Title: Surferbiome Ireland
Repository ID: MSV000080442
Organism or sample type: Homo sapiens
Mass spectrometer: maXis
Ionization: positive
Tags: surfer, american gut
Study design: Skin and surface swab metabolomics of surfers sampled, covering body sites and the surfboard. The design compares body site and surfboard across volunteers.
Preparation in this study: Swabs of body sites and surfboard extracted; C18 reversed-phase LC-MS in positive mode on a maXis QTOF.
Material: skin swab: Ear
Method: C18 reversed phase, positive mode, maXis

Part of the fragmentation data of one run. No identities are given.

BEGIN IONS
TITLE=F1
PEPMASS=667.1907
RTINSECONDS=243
104.0183 45
147.1180 41
177.9743 43
202.0336 43
205.0768 56
232.9569 49
259.0851 50
262.1691 46
287.0326 41
291.1255 42
319.1701 43
327.1295 48
337.1133 44
338.1125 100
348.1810 41
351.2112 43
353.0865 81
353.1355 57
355.0806 52
479.9256 49
490.2886 59
567.2352 51
END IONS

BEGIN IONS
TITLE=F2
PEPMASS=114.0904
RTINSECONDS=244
113.0583 43
114.0731 54
114.0909 100
114.1176 44
END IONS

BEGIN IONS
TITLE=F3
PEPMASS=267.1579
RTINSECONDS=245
101.0615 38
105.0285 29
113.0583 29
129.0641 30
139.1473 47
155.1156 44
167.0752 30
189.1256 31
191.1045 31
191.1759 28
198.8483 40
209.1161 43
209.9508 37
220.2590 35
227.1415 38
228.0322 27
231.0529 37
231.1345 24
232.0541 35
235.1714 22
263.0812 27
267.1570 100
END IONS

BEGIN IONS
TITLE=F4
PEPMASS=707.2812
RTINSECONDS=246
107.0487 14
131.0725 12
151.9160 11
156.9503 13
244.0974 11
328.9225 12
336.9855 11
337.1054 29
363.4184 12
364.9927 12
365.1373 100
366.1375 27
367.1466 14
368.9377 11
368.9874 12
374.9373 11
391.0968 13
391.1990 14
400.0833 11
409.0561 15
410.0610 10
549.0195 12
END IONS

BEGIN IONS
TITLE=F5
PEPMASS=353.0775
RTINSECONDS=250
84.0784 59
101.0574 43
105.0345 40
109.0987 44
115.1177 63
117.0560 61
151.0915 18
167.1417 49
169.0903 61
234.9455 45
252.8076 55
276.1224 41
291.9232 34
293.1403 63
294.8582 45
295.1006 43
308.9177 32
310.1067 40
317.1720 50
348.1552 45
351.1794 52
351.2132 100
END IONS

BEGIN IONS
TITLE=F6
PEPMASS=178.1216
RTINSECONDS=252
91.0563 19
118.0991 20
119.0472 14
133.0667 26
137.1098 27
143.1047 21
162.0108 18
178.1225 100
END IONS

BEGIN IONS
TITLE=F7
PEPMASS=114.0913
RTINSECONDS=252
113.0348 35
113.9624 37
114.0536 27
114.0914 100
114.1301 28
END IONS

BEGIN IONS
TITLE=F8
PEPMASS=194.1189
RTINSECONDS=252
106.0329 80
115.0749 91
121.1034 82
133.0873 74
135.0483 85
141.9679 65
157.0149 57
171.9597 100
176.9811 98
END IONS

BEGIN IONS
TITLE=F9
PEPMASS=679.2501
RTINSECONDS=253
156.0696 2
163.0725 2
245.1073 2
255.0974 2
309.2769 2
310.3651 2
329.3184 2
329.7154 2
337.1042 69
338.1062 14
338.1608 2
365.0413 2
365.1366 100
365.1828 3
366.1381 27
366.1935 2
366.2756 2
367.1387 7
367.2246 2
408.0620 2
484.9544 2
672.4228 2
END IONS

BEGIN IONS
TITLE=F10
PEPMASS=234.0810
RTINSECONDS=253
91.0505 31
111.0756 33
116.0792 42
139.0741 41
151.0740 40
160.1035 29
176.8514 15
189.0730 18
193.0847 29
199.1083 35
199.1279 18
234.0827 100
END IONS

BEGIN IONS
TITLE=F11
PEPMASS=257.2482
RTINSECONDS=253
101.0631 100
102.0568 36
103.0553 46
117.0904 52
121.1033 41
137.0095 40
137.1399 27
139.1116 45
163.0954 51
196.0849 47
221.1175 27
221.2032 29
227.0149 44
239.0855 35
239.1254 49
239.1602 37
239.2023 42
252.8861 15
END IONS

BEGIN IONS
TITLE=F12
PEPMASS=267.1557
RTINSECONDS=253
93.0665 35
96.0276 5
97.9874 21
105.0363 46
120.8759 43
138.0913 60
149.1257 19
153.1334 33
165.1454 47
182.1216 39
215.1490 35
231.1336 39
233.0687 31
249.1509 39
267.1556 100
END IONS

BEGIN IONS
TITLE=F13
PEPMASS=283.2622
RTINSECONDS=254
81.0708 67
95.0871 94
105.0342 100
138.9007 71
154.9517 87
159.1090 73
165.0866 81
178.9991 62
187.0829 83
218.9061 87
223.1083 75
223.2330 100
230.1313 25
241.0505 71
242.0576 92
243.2307 86
245.0606 97
249.1352 48
END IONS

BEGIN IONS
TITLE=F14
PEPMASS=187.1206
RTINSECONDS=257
82.0241 33
109.9766 3
139.0157 28
150.9937 18
151.0792 27
163.1130 40
168.1093 20
169.0894 30
172.1332 33
187.1214 100
END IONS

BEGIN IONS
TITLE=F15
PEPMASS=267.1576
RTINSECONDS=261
95.0854 33
133.0874 36
147.1060 27
149.0557 24
149.1018 49
150.1254 31
160.9324 27
174.0607 42
185.0902 17
197.0273 38
207.1658 36
215.0183 37
231.1371 33
231.2066 27
249.1766 31
267.1586 100
END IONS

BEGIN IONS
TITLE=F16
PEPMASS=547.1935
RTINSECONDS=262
168.8500 2
181.9691 2
217.7787 3
232.1022 3
233.0793 14
234.0827 3
235.1283 2
235.9704 3
237.1546 3
237.7294 2
292.9804 3
299.1197 3
323.1260 3
337.1064 100
338.1103 20
338.1646 2
339.1125 3
349.1648 3
352.1166 3
358.8929 2
389.1142 2
411.9068 2
END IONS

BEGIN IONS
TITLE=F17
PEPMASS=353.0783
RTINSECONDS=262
101.0574 36
102.0912 32
125.0332 31
204.9744 30
209.0786 43
221.2185 36
238.0452 23
295.0596 72
295.1518 30
296.0951 33
298.2333 35
304.1809 26
317.1827 33
324.0521 25
329.1930 28
331.2158 30
332.0919 22
334.3016 27
351.0915 33
351.1212 31
351.2137 100
353.0784 35
END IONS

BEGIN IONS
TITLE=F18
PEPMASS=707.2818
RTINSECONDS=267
181.1012 23
227.1440 18
281.1292 16
287.1807 12
324.9220 14
333.1284 17
337.1046 58
338.3698 15
339.9512 19
340.2042 18
365.1366 100
366.1376 27
366.1803 17
367.1420 14
379.2179 13
383.1299 15
398.8515 14
404.0730 17
428.8192 14
502.0530 17
523.9692 15
569.2062 13
END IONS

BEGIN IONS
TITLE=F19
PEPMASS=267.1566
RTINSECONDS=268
111.0402 21
129.0502 30
161.9907 26
171.0837 30
171.1149 23
173.1544 34
191.1013 37
195.1205 38
209.1130 27
210.9596 24
231.1340 27
248.8878 31
249.0384 27
249.1513 29
251.1950 30
251.2391 33
267.1553 100
END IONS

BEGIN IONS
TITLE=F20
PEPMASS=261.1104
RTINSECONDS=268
123.0848 18
162.9384 5
163.0069 11
165.0692 12
187.0562 9
191.1427 11
195.1429 15
207.1373 15
209.1103 12
209.1516 17
210.0887 13
218.0226 18
221.0826 9
227.1712 11
231.8358 21
238.1004 17
239.0215 7
243.1171 15
245.0674 15
245.1359 15
261.1064 100
END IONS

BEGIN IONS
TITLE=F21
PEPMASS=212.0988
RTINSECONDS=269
101.0814 11
105.0336 30
129.0526 9
130.9292 9
135.0785 9
137.0960 9
149.0599 100
149.9428 7
150.0651 18
152.0043 8
157.0276 10
175.0456 9
177.1665 9
178.9969 10
185.0686 12
190.9998 12
END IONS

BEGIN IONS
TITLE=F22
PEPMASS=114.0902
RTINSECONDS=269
85.0454 91
97.0630 42
114.0928 100
END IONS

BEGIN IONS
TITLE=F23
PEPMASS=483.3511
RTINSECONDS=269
98.0684 20
102.0610 29
117.0926 20
149.0072 24
172.0342 24
195.0318 20
197.0748 18
228.9844 21
233.1686 32
234.1874 26
253.1080 18
291.2545 24
292.0285 23
337.1052 100
338.1084 48
338.2567 20
369.1402 18
427.1089 24
432.1190 26
461.0543 25
476.6523 18
483.3460 42
END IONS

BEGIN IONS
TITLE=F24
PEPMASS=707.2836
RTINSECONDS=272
97.0630 13
132.9888 12
163.0805 11
177.0950 11
186.1600 13
223.9588 9
263.0163 13
275.0400 9
337.1056 15
338.1104 11
349.0236 11
365.1370 100
365.1750 14
366.1409 35
367.1530 16
395.0181 11
395.1880 11
397.2296 12
453.1917 11
567.8557 10
693.0648 11
704.1665 10
END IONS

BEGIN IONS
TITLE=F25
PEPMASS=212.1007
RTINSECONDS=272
95.0873 10
99.0471 13
105.0327 41
109.0758 11
121.1079 12
123.0429 12
131.0679 10
143.9956 9
148.9829 10
149.0594 100
149.0904 24
149.9671 3
150.0619 41
151.0646 10
151.1086 8
151.1330 3
153.1239 9
157.9006 6
169.1264 9
193.1569 8
195.0984 10
197.1250 9
END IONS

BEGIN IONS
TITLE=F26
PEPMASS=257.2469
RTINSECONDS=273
85.1078 29
105.0324 25
110.0955 19
118.9844 3
133.0863 26
135.1316 12
151.0695 11
159.1369 19
163.0729 15
164.0757 16
183.0998 28
196.1395 81
200.0551 29
220.2203 15
240.1599 17
240.2585 15
241.1498 14
257.2468 100
END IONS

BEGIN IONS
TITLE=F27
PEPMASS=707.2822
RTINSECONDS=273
123.0760 10
175.1087 10
177.0527 8
178.1203 11
193.0050 10
206.9084 11
273.0623 8
281.1793 10
285.9691 8
307.1523 9
320.9855 8
334.2034 9
337.1022 8
337.9203 10
365.1362 100
366.0911 10
366.1419 26
388.7339 10
395.0707 9
511.8100 9
521.0070 12
668.8568 9
END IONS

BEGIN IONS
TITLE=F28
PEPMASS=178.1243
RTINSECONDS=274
133.0966 18
135.9411 19
143.1025 19
170.0636 25
175.9568 3
178.1210 100
END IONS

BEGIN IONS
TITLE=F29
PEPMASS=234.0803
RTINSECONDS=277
98.0132 4
101.0873 28
105.0392 43
136.8260 17
153.1976 28
159.1218 45
169.1212 25
194.9818 44
195.0206 30
197.0189 36
198.0106 11
199.1283 36
222.1240 9
234.0830 100
END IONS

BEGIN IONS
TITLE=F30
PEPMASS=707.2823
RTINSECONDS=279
123.0826 21
133.0646 19
169.9962 17
183.1133 17
198.0164 17
204.0647 18
221.1358 16
231.0466 14
251.1196 20
305.1734 14
337.1143 14
355.2007 19
357.0764 14
365.1340 100
365.1938 18
366.1397 64
367.1398 18
368.3807 16
368.9952 15
391.0420 18
407.0558 14
689.0259 17
END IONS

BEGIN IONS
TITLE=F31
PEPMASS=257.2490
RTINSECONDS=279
89.9917 28
105.0333 87
133.0852 82
149.1553 60
154.9348 59
163.0806 46
163.9754 12
173.0160 60
175.1535 47
177.0952 100
177.1639 60
179.0035 65
185.1066 53
195.1374 59
197.0163 85
199.1256 47
221.1624 78
227.1323 75
239.0861 60
239.1241 75
239.1618 67
END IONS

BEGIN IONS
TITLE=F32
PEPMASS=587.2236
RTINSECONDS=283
161.9935 4
245.1423 5
263.1326 5
274.1411 4
277.0219 4
306.8879 4
314.2514 5
337.0995 9
337.2560 10
341.3680 4
358.9986 4
363.2142 5
365.1360 100
366.1415 15
366.1927 4
367.1344 10
368.1367 6
405.0252 4
411.1329 5
472.1456 4
506.2627 5
532.9952 4
END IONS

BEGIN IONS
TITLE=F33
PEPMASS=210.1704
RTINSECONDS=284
98.9028 14
99.0432 13
100.1002 17
105.0341 58
106.0457 12
107.0878 9
108.9949 3
115.8847 10
133.1218 3
149.0602 100
149.0803 23
150.0626 39
153.0925 14
154.9990 1
164.8215 9
165.1611 6
167.9548 10
173.0185 7
177.0607 9
180.0142 20
191.0740 13
210.1694 19
END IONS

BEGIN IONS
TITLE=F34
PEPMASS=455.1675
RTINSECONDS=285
93.0686 14
140.0678 18
149.0568 26
193.0381 16
208.0681 17
225.1473 18
233.0808 100
234.0836 17
234.1600 16
245.0791 16
248.0701 13
295.0425 12
295.0937 11
309.0365 13
337.1023 28
343.1917 13
348.9939 11
394.1021 16
411.2333 11
429.9893 17
452.9844 10
453.1790 11
END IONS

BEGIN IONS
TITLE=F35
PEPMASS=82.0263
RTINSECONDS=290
77.2230 72
79.0204 100
END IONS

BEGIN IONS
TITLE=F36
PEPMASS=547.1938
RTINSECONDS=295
132.0119 3
188.8740 3
214.1652 3
233.0776 18
234.0750 2
234.1054 3
243.2505 3
247.1694 3
261.1211 3
271.7403 3
273.0920 3
306.7868 3
313.3885 2
333.9384 3
336.2964 3
337.1054 100
338.1075 16
338.1946 5
339.1278 3
384.1816 3
407.0582 3
529.0281 2
END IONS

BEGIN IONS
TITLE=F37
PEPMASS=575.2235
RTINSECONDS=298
223.1447 16
231.0600 12
233.0795 11
233.1059 16
261.1126 29
262.1726 15
263.1649 11
277.8563 12
337.1037 53
338.1046 15
339.1093 15
365.1352 100
366.1392 33
366.1763 12
367.1467 28
387.1251 11
416.2109 11
469.9927 13
518.2615 12
541.1583 14
572.3320 10
573.0027 13
END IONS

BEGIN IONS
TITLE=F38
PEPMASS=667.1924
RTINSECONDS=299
120.0821 53
163.9984 41
292.1578 29
303.0313 40
337.1068 84
337.1465 42
338.1127 53
351.1226 31
351.2185 39
352.1241 28
353.0757 100
354.0829 49
354.2649 30
355.0679 28
355.0908 35
355.2908 34
384.8678 39
429.9527 30
562.9265 30
564.0967 41
585.1767 31
637.5463 33
END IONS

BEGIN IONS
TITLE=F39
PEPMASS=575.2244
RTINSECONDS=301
101.0595 10
194.8877 13
205.0913 15
215.0069 12
233.0803 44
233.1030 14
261.1100 37
262.1087 12
263.1198 13
264.0880 12
277.1411 10
281.1264 13
332.2045 13
337.1041 70
338.0597 13
338.1081 33
365.0616 13
365.1372 100
366.1346 42
366.8527 11
367.1564 14
395.1095 11
END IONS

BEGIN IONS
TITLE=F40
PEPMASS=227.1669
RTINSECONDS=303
100.0528 26
105.0357 65
105.0712 37
109.0988 34
127.1135 32
128.0408 25
135.0763 28
143.1050 35
149.0606 72
150.0586 31
153.0969 22
162.1326 29
169.1162 19
176.0993 41
180.1317 36
181.1283 33
182.1195 28
182.1678 29
197.0107 29
209.1507 44
211.0956 100
212.0975 33
END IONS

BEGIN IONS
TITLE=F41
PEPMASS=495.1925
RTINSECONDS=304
93.0673 36
125.0954 33
160.9905 45
202.1072 33
231.1916 36
256.1532 39
257.0543 34
260.1198 38
272.0713 36
295.1552 43
312.8362 46
329.1822 41
336.8835 31
337.1027 100
338.1061 76
357.0726 38
365.1258 29
367.2255 49
405.6693 54
445.1663 41
471.0876 32
473.0182 37
END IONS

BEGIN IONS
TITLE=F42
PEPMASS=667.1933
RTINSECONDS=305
176.0359 38
231.0344 33
235.9092 43
295.9856 34
320.8609 34
323.1801 41
325.0691 34
327.1151 34
337.1044 64
345.2053 38
350.1981 34
351.1250 48
351.1510 37
351.2109 35
353.0769 96
354.0887 43
355.0806 100
355.2813 45
364.0894 34
380.8146 36
439.2013 36
540.2933 35
END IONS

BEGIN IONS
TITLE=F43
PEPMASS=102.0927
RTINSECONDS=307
79.0192 41
88.0235 78
91.0261 29
97.0258 88
97.0395 13
102.0888 100
END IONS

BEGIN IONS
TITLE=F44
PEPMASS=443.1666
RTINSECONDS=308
86.0954 24
132.1008 38
132.1237 29
149.0580 28
173.0419 31
176.1360 30
186.0487 36
217.0692 36
223.0909 32
227.2549 25
233.0777 100
243.1448 23
309.0537 23
315.1007 24
315.1501 26
326.9712 29
347.9695 31
381.2451 27
386.1552 24
387.0893 46
391.0534 34
408.0667 23
END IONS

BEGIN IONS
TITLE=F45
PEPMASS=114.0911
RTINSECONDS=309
76.2495 16
114.0912 100
END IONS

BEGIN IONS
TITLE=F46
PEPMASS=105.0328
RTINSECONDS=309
105.0331 100
105.0690 30
END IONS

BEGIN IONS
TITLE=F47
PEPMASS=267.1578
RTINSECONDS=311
80.9440 29
107.9639 25
109.0967 16
129.0685 38
135.0763 22
161.0814 21
161.9707 4
165.1101 34
165.1586 32
189.1309 24
191.1813 27
206.1230 33
221.1595 39
221.2778 4
224.1464 32
231.1434 36
246.2796 29
249.1799 33
250.1504 36
252.0656 32
265.0191 13
267.1608 100
END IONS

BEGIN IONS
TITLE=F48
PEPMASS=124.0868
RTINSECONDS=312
89.8672 2
124.0858 100
END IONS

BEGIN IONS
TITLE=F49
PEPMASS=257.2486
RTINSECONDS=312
97.0650 77
157.9306 58
163.0744 100
182.1301 62
211.2111 74
214.1361 59
218.0810 74
235.0857 90
238.2385 30
239.1629 84
241.7336 46
END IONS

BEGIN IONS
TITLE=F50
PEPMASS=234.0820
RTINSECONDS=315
111.1113 24
148.0210 9
176.0620 20
185.0684 27
210.0164 32
210.9537 28
211.9625 15
215.0209 31
234.0813 100
END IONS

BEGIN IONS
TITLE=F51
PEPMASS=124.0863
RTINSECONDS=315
102.0107 26
110.0349 39
124.0897 100
END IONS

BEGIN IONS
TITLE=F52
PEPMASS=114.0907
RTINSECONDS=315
83.0063 4
104.8348 41
114.0900 100
END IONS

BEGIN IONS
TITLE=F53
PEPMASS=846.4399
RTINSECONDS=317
119.0851 87
127.0774 27
129.0525 26
135.0830 37
162.7962 32
173.1047 28
209.1590 27
219.1183 26
259.1330 30
281.1393 47
295.2096 37
326.8382 30
337.1083 54
415.2084 100
416.2145 68
432.2385 37
433.2599 26
437.1888 79
443.9169 28
572.5879 28
639.9645 29
810.1945 28
END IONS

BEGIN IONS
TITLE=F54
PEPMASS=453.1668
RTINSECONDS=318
140.0653 44
221.1473 25
223.0997 28
233.0873 33
235.0854 28
239.0643 29
242.2776 16
247.0628 21
249.1105 30
267.1652 22
295.0832 25
306.9361 22
331.2263 19
337.1130 27
338.0991 25
349.2759 27
415.3630 35
431.1645 10
444.6961 18
451.0864 28
451.2553 11
453.1638 100
END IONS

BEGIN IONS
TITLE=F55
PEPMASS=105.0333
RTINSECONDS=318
104.0709 29
105.0348 100
105.0710 26
END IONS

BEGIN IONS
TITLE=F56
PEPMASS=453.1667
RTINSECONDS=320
110.0661 32
113.0918 27
137.1353 24
160.9877 30
211.0403 21
225.1052 25
227.0929 31
270.9637 22
281.1423 28
296.1083 32
332.9613 25
333.0701 27
337.1040 68
338.1015 26
351.0202 24
382.0253 27
384.9176 24
396.8568 30
409.0548 25
414.0876 34
450.2590 25
453.1640 100
END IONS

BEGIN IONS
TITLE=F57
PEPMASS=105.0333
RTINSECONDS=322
93.0207 32
95.9052 9
105.0322 100
END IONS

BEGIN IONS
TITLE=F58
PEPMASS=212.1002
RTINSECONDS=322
81.9252 9
85.9959 12
103.0616 15
105.0331 41
122.0483 13
123.0407 9
123.0650 9
128.0722 15
149.0242 20
149.0595 100
150.0183 5
150.0622 23
150.8790 5
166.1282 14
171.0995 9
172.1099 13
176.9682 13
183.1483 14
193.1542 10
194.0974 9
194.9902 14
195.1263 12
END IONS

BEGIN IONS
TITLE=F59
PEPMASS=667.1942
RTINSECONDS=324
203.0691 24
217.0898 25
222.0233 25
233.0723 29
233.1724 27
293.2083 28
300.1966 22
337.1066 27
338.1230 24
351.2377 28
352.1258 22
352.1724 27
353.0755 100
354.0808 25
355.0980 31
365.1389 45
411.1122 23
428.9100 22
456.0992 26
469.0144 25
527.2416 26
584.8779 28
END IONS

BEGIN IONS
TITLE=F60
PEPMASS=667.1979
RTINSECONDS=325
107.0857 23
267.0615 22
275.0928 22
278.8376 24
285.2002 20
309.9877 17
337.1095 49
338.1061 22
347.0507 21
353.0773 100
353.1393 18
354.0797 38
355.0769 18
370.9948 19
383.1145 22
437.1917 19
467.2296 25
601.0400 17
630.9353 21
631.1001 24
633.2492 19
665.2579 21
END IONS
